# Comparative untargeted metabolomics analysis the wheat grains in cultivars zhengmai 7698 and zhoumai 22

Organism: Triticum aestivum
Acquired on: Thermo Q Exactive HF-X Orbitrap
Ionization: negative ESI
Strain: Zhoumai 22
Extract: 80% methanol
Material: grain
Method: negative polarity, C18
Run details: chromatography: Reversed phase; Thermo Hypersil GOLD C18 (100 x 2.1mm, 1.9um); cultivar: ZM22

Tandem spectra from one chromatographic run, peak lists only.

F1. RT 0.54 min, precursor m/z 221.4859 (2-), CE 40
'58.6082' '95'
'59.0553' '109'
'71.0130' '152'
'87.9250' '402'
'88.9687' '100'
'89.0237' '107'
'101.0238' '120'
'101.0380' '97'
'103.9189' '999'
'132.9597' '301'
'154.9937' '96'
'176.9507' '154'
'177.9581' '195'
'190.9979' '631'
'192.9310' '178'
'202.8897' '196'
'206.0213' '920'
'217.9758' '167'

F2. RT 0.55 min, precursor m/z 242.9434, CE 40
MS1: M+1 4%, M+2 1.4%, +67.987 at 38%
'118.9651' '149'
'146.9602' '736'
'174.9554' '999'
'196.9697' '12'
'219.8718' '16'

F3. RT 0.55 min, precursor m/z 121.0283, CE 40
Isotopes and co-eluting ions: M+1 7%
'56.2979' '53'
'73.1876' '55'
'77.5839' '61'
'121.0285' '999'

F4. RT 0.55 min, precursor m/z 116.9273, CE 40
'56.3517' '81'
'59.1873' '63'
'62.3967' '105'
'82.9311' '79'
'99.9255' '246'
'112.4551' '79'
'116.9274' '999'

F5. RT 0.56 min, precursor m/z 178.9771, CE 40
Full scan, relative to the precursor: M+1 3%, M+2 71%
'59.0125' '17'
'71.0125' '14'
'87.0075' '19'
'90.9234' '23'
'90.9970' '386'
'108.0204' '12'
'110.9745' '16'
'122.8934' '12'
'122.9582' '86'
'134.9135' '17'
'134.9870' '999'
'135.0442' '16'
'136.0153' '15'
'150.9532' '291'
'161.0445' '15'
'164.0108' '16'
'164.9689' '11'
'178.9772' '341'

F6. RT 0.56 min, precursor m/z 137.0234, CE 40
'62.3553' '999'
'66.8391' '674'
'100.8122' '699'
'101.5026' '695'
'112.4510' '636'

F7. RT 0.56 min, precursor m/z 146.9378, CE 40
'62.3845' '290'
'66.1295' '191'
'66.5811' '169'
'75.2095' '180'
'108.5468' '209'
'118.9650' '999'
'130.3577' '199'

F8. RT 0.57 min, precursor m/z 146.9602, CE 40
'51.2451' '225'
'62.3579' '245'
'64.7599' '241'
'75.4503' '254'
'76.0645' '291'
'88.3726' '268'
'110.7648' '255'
'118.9665' '999'

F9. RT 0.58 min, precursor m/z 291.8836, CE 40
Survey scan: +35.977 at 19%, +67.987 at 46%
'50.3786' '119'
'55.3263' '114'
'56.8943' '111'
'58.1271' '128'
'62.3788' '191'
'76.1536' '129'
'87.6829' '149'
'103.9195' '298'
'215.4882' '144'
'217.5334' '999'
'257.6710' '161'

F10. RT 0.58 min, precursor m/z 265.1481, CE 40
'96.9589' '829'
'112.9853' '125'
'152.8944' '173'
'152.9061' '135'
'216.0944' '327'
'216.1215' '367'
'219.8471' '94'
'265.1479' '999'

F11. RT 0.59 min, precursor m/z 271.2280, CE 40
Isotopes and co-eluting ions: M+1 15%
'78.9587' '130'
'99.9254' '206'
'217.2089' '449'
'217.2355' '642'
'242.8719' '155'
'271.2282' '999'

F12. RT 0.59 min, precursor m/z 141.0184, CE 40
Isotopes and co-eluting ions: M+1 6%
'53.6025' '788'
'54.2146' '792'
'54.4560' '839'
'55.9742' '798'
'62.3814' '999'
'77.3215' '770'
'134.3971' '750'

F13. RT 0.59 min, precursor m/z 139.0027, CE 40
'50.4775' '839'
'60.8353' '736'
'62.3920' '999'
'73.6662' '770'
'96.8568' '965'
'113.8390' '791'

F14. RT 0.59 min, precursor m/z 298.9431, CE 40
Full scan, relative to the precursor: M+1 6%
'78.9578' '52'
'79.9569' '164'
'98.9556' '92'
'144.1299' '58'
'252.8985' '121'
'298.9430' '999'

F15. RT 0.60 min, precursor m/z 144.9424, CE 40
'50.7259' '782'
'56.8721' '835'
'84.2545' '999'
'116.6088' '709'
'118.7941' '921'
'128.5760' '770'

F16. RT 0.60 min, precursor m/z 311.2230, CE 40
'92.9193' '98'
'118.9659' '65'
'136.9099' '88'
'146.9602' '573'
'152.9179' '41'
'164.9278' '44'
'174.9554' '999'
'180.9012' '55'
'242.9440' '75'
'300.9797' '67'

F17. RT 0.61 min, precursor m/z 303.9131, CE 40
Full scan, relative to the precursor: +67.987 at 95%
'50.9236' '434'
'70.0065' '454'
'300.9760' '999'
'301.0103' '616'

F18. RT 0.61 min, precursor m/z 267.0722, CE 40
'69.9725' '648'
'98.9563' '999'
'138.1631' '610'
'142.9475' '708'
'185.0049' '708'
'198.9375' '993'
'220.8495' '834'

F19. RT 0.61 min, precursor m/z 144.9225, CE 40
'62.2481' '863'
'91.3954' '999'

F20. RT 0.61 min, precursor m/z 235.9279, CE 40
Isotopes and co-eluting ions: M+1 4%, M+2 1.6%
'96.0096' '134'
'102.9140' '112'
'165.9492' '122'
'217.1686' '999'
'231.0422' '131'

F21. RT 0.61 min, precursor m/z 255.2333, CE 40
'53.8921' '133'
'76.0500' '132'
'78.9582' '172'
'84.9839' '128'
'107.0035' '120'
'159.0643' '169'
'165.8130' '149'
'186.9310' '449'
'208.9723' '385'
'219.8469' '202'
'255.2330' '999'

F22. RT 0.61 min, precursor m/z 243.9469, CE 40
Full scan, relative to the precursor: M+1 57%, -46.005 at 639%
'84.0955' '492'
'90.0508' '487'
'146.9613' '999'
'147.9658' '820'
'175.9594' '911'
'217.2776' '850'

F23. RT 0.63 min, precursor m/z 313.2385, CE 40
'78.9394' '445'
'159.0434' '393'
'166.0111' '374'
'294.8554' '412'
'300.9818' '999'

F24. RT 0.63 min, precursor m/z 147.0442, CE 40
'84.4803' '804'
'101.7526' '819'
'115.5396' '826'
'118.9655' '999'
'127.4682' '799'
'129.0420' '862'

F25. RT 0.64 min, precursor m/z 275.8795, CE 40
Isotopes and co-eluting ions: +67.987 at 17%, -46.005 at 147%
'54.2933' '168'
'58.2439' '187'
'62.3775' '191'
'78.2060' '150'
'90.1648' '229'
'125.0299' '172'
'181.8990' '574'
'217.4401' '999'
'229.8744' '381'

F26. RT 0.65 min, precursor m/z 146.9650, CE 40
'55.0352' '999'
'56.5331' '898'
'59.5658' '922'
'123.5356' '809'
'129.6779' '951'
'142.4832' '798'
'144.5141' '837'

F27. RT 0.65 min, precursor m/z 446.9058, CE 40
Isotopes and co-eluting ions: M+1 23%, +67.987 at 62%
'95.1170' '352'
'111.9815' '343'
'174.9572' '999'
'214.0945' '714'
'214.1336' '607'
'214.1392' '767'
'300.9876' '634'
'309.2410' '358'
'421.3649' '411'

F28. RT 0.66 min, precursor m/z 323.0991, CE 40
'78.9584' '400'
'96.9693' '263'
'100.9945' '239'
'158.8926' '234'
'161.1678' '238'
'174.9575' '303'
'176.2240' '198'
'219.9330' '999'
'299.3292' '266'
'301.0013' '468'

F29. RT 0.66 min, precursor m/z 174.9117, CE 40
'102.9703' '16'
'118.9652' '299'
'146.9603' '999'
'160.9760' '17'

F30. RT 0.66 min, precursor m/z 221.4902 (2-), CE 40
'55.4207' '85'
'59.0130' '130'
'92.9952' '158'
'93.8273' '98'
'103.9199' '198'
'153.0205' '113'
'159.1752' '77'
'174.9180' '493'
'191.0003' '355'
'192.9279' '999'
'202.9156' '186'
'206.0218' '514'
'217.1733' '663'
'300.9912' '200'

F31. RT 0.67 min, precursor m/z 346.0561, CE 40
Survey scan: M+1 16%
'78.9586' '999'
'215.2189' '520'
'215.2745' '400'
'294.7772' '292'
'301.0076' '338'
'346.0610' '620'

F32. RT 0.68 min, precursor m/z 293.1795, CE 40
'83.0770' '114'
'96.9598' '554'
'170.1553' '147'
'217.7797' '999'
'274.8856' '382'
'293.1831' '629'

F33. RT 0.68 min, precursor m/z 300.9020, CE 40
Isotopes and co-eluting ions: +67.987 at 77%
'123.0692' '224'
'136.9321' '277'
'164.9288' '999'

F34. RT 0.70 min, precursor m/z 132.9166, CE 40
'51.1438' '922'
'59.3207' '870'
'79.0500' '999'
'81.8330' '861'
'89.3999' '876'
'93.7629' '870'
'114.4035' '955'

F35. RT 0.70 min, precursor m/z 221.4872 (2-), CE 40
'59.5761' '99'
'71.1381' '97'
'75.8718' '90'
'92.9954' '117'
'103.9198' '145'
'116.4172' '93'
'152.9962' '125'
'158.9240' '143'
'174.9178' '555'
'191.0005' '329'
'192.9280' '999'
'193.9297' '101'
'202.9151' '173'
'206.0211' '560'
'217.9576' '115'
'218.0075' '100'
'221.4905' '123'
'316.9863' '99'

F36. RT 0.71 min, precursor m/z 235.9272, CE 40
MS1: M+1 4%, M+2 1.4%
'78.7809' '156'
'87.9244' '151'
'103.1029' '153'
'106.2643' '151'
'126.2637' '148'
'218.8149' '999'

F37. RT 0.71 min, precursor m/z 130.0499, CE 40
'61.8976' '782'
'85.9354' '999'
'85.9418' '903'
'91.0911' '880'
'116.1164' '881'
'126.9498' '953'

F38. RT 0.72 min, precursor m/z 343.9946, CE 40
'54.0743' '109'
'136.8719' '117'
'215.2651' '999'
'300.9722' '241'
'301.0083' '259'
'301.2748' '120'

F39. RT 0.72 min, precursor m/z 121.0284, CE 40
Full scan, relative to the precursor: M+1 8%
'68.6168' '56'
'83.1499' '51'
'110.1221' '53'
'121.0284' '999'

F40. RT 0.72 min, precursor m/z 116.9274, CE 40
'88.3187' '134'
'99.9260' '208'
'106.3304' '127'
'116.9272' '999'

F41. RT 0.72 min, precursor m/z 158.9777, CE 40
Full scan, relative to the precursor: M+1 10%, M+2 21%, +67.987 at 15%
'68.9949' '18'
'70.9976' '70'
'73.0288' '22'
'86.9926' '122'
'92.9949' '11'
'97.0657' '26'
'99.0085' '22'
'101.0240' '15'
'102.9875' '305'
'111.0084' '22'
'114.9876' '98'
'115.0765' '13'
'129.0197' '22'
'130.9825' '999'
'158.9796' '67'

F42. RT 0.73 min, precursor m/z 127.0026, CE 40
'53.1450' '835'
'64.3610' '776'
'90.7695' '999'

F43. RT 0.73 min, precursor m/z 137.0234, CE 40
'62.3585' '999'
'84.7300' '642'
'93.8208' '639'
'111.2883' '583'

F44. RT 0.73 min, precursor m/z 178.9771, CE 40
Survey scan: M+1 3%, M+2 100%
'59.0123' '25'
'71.0125' '18'
'87.0074' '20'
'90.9232' '17'
'90.9969' '396'
'92.9943' '22'
'108.0206' '16'
'121.0283' '15'
'122.8927' '13'
'122.9578' '48'
'134.9869' '999'
'135.0444' '13'
'136.0155' '18'
'150.9531' '127'
'151.0021' '13'
'161.0457' '15'
'164.0116' '16'
'178.9773' '334'

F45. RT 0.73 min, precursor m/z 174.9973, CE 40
'102.9700' '17'
'118.9651' '299'
'146.9602' '999'
'160.9758' '19'

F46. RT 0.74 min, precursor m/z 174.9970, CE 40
'102.9701' '13'
'118.9651' '316'
'146.9602' '999'
'146.9887' '13'
'160.9759' '19'

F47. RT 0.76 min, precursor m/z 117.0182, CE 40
'52.5844' '708'
'62.4091' '883'
'62.4121' '999'
'65.3367' '693'
'83.9236' '780'

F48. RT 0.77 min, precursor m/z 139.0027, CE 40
'62.3844' '999'
'67.3533' '613'
'68.3804' '580'

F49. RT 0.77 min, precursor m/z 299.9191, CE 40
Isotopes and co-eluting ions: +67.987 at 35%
'73.0365' '464'
'182.2191' '423'
'187.9440' '972'
'231.9325' '999'

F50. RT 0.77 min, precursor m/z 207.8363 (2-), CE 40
'73.0288' '136'
'87.9241' '728'
'103.9191' '999'
'104.9278' '165'
'105.9354' '92'
'118.9436' '76'
'118.9930' '66'
'123.9465' '163'
'127.8696' '93'
'161.0447' '380'
'162.8399' '70'
'162.9823' '67'
'163.8477' '105'
'163.9871' '106'
'179.9354' '378'
'218.0578' '68'
'218.0832' '207'
'300.9929' '91'

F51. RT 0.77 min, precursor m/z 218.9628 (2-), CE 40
'62.4132' '170'
'75.0080' '114'
'81.7948' '118'
'89.0232' '710'
'91.5419' '110'
'97.8411' '118'
'150.9471' '162'
'154.9477' '228'
'170.9620' '276'
'172.9247' '111'
'172.9432' '163'
'172.9588' '455'
'172.9781' '516'
'190.9861' '925'
'214.6840' '423'
'214.7103' '999'
'218.9643' '124'
'300.9744' '287'

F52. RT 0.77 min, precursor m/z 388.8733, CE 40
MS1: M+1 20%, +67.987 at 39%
'62.3441' '215'
'63.7795' '200'
'72.4901' '201'
'82.8006' '204'
'86.2933' '215'
'90.1111' '219'
'120.7244' '211'
'139.5217' '212'
'146.9617' '373'
'174.9569' '307'
'220.3753' '999'

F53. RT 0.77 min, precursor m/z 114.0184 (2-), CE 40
'74.6856' '319'
'91.6767' '271'
'92.2409' '310'
'103.0364' '294'
'119.9645' '336'
'138.5520' '333'
'172.2266' '346'
'193.9212' '362'
'221.4907' '416'
'221.5127' '999'

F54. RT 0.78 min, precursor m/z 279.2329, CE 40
'57.9147' '119'
'89.8742' '142'
'136.9334' '120'
'148.9473' '122'
'150.1251' '122'
'175.1639' '109'
'214.9291' '157'
'279.2331' '999'

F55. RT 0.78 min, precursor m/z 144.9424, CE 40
'60.5484' '725'
'62.3932' '852'
'62.3964' '999'
'98.5287' '740'
'101.8934' '784'

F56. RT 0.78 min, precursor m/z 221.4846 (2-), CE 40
'55.2416' '84'
'60.3133' '80'
'60.8662' '82'
'67.2368' '82'
'68.7887' '84'
'92.9951' '190'
'174.9204' '424'
'176.9351' '83'
'190.9998' '226'
'192.9282' '999'
'202.9158' '106'
'206.0242' '336'
'217.8658' '83'
'217.9420' '99'
'217.9942' '137'
'297.0312' '93'
'300.9876' '164'
'416.7429' '87'

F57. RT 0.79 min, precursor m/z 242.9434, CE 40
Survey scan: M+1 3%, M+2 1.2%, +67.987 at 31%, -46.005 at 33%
'71.0670' '17'
'109.8981' '20'
'118.9651' '184'
'145.0512' '20'
'146.9603' '790'
'153.0992' '18'
'174.9194' '24'
'174.9553' '999'
'215.9146' '146'
'215.9403' '44'
'235.2395' '24'

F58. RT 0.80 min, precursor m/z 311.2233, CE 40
'72.9476' '48'
'83.0378' '50'
'92.9196' '92'
'124.8380' '55'
'136.9103' '119'
'146.9604' '515'
'174.9556' '999'
'180.8999' '59'
'242.9457' '61'
'274.8874' '84'
'282.8873' '57'
'300.7517' '58'
'300.9829' '161'
'311.2277' '165'

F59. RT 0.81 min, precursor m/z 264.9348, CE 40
'77.0915' '179'
'96.9590' '999'
'112.9852' '358'
'152.8951' '384'
'218.8344' '197'
'219.1274' '281'
'219.1532' '581'
'254.1590' '203'

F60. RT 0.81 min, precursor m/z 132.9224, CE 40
'50.9017' '857'
'60.1059' '902'
'62.3843' '994'
'71.5294' '890'
'73.8641' '825'
'80.2155' '999'
'80.5144' '909'
'93.7913' '889'
'99.0357' '910'
'105.3192' '885'

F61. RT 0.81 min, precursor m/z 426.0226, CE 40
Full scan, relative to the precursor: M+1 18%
'77.8974' '289'
'78.9585' '999'
'165.0571' '297'
'214.2720' '589'
'300.9975' '478'
'426.0270' '819'

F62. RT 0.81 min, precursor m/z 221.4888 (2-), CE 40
'62.3926' '151'
'92.9951' '139'
'113.0016' '135'
'131.5106' '111'
'158.9234' '170'
'174.9184' '543'
'176.9341' '154'
'179.4792' '115'
'184.8800' '146'
'191.0001' '240'
'192.9281' '999'
'193.9297' '129'
'202.9152' '213'
'206.0241' '450'
'216.0903' '239'
'216.1154' '813'
'300.9749' '216'
'301.0082' '156'

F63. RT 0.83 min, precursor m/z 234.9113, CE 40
'138.9295' '290'
'158.1980' '190'
'166.9249' '725'
'217.1511' '589'
'217.1773' '999'

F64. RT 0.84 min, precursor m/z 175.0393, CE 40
'118.9651' '330'
'146.9314' '10'
'146.9601' '999'
'160.9758' '21'

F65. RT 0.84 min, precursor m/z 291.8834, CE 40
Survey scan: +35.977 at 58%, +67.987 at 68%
'75.9045' '709'
'115.9126' '676'
'137.0163' '762'
'216.1635' '999'

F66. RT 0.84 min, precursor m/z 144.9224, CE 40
'62.3991' '999'
'72.8045' '721'
'109.3870' '672'
'121.2759' '719'

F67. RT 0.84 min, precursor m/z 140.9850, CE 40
'50.5610' '613'
'50.9073' '582'
'55.2337' '535'
'62.3943' '999'
'129.9668' '751'

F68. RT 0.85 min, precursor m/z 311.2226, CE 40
'92.9199' '74'
'98.0565' '52'
'118.9661' '87'
'136.9099' '100'
'146.9603' '581'
'174.9554' '999'
'180.8995' '65'
'217.9886' '377'
'242.9454' '97'
'274.8820' '90'
'300.9799' '92'
'301.0132' '61'
'311.2266' '181'

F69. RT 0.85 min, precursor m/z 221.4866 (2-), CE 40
'78.3457' '98'
'81.0455' '97'
'85.9161' '103'
'94.5578' '111'
'137.0763' '94'
'141.8176' '109'
'143.9070' '100'
'158.9238' '107'
'174.9203' '555'
'191.0003' '228'
'192.9285' '999'
'202.9152' '113'
'206.0246' '364'
'217.9579' '96'
'238.2323' '102'
'255.3979' '126'
'260.7856' '105'
'364.7782' '126'

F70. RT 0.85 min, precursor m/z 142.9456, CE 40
'62.3436' '999'
'82.7162' '775'
'98.6572' '911'
'104.4718' '826'

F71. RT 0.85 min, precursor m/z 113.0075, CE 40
'62.4089' '999'
'62.8803' '504'
'90.3563' '511'
'96.6173' '516'

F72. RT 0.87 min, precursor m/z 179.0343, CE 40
'59.0130' '26'
'71.0130' '17'
'87.0083' '22'
'89.0242' '17'
'90.9241' '17'
'90.9969' '407'
'92.9950' '14'
'108.0217' '16'
'122.8940' '17'
'122.9581' '45'
'134.9140' '16'
'134.9869' '999'
'135.0453' '18'
'150.9531' '144'
'151.0404' '14'
'161.0467' '17'
'164.0121' '17'
'179.0365' '103'

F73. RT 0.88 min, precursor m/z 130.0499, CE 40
'66.3058' '999'
'88.8217' '987'

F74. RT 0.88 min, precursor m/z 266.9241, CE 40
'57.9902' '110'
'76.0329' '120'
'88.9191' '108'
'95.8545' '102'
'186.8981' '125'
'198.9379' '180'
'216.0869' '139'
'216.1117' '999'
